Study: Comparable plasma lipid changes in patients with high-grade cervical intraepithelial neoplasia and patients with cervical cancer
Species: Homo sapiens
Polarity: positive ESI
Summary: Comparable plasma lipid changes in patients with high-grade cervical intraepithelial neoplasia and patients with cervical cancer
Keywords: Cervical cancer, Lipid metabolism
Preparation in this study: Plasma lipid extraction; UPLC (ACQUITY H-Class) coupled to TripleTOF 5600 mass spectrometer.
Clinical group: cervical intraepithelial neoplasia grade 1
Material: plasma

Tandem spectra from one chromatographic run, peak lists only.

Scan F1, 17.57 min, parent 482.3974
283.177 14
465.366 14
482.396 100

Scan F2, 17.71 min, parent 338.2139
59.062 63
60.068 10
255.150 10
321.323 10
338.209 100
338.217 90

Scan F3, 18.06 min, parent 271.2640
57.070 5
59.061 5
117.085 5
121.102 5
128.949 5
149.059 5
159.136 10
187.067 10
271.262 100

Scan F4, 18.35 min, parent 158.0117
54.989 5
98.976 100
98.978 79
98.981 47
140.000 10
158.012 79
158.015 100

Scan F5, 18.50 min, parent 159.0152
54.987 8
82.985 9
98.974 100
98.980 61
99.976 8
159.017 8

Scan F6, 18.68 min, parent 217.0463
98.974 25
98.983 15
111.117 10
155.072 10
157.029 15
158.010 100
158.015 65
199.139 10
199.163 10
217.046 40
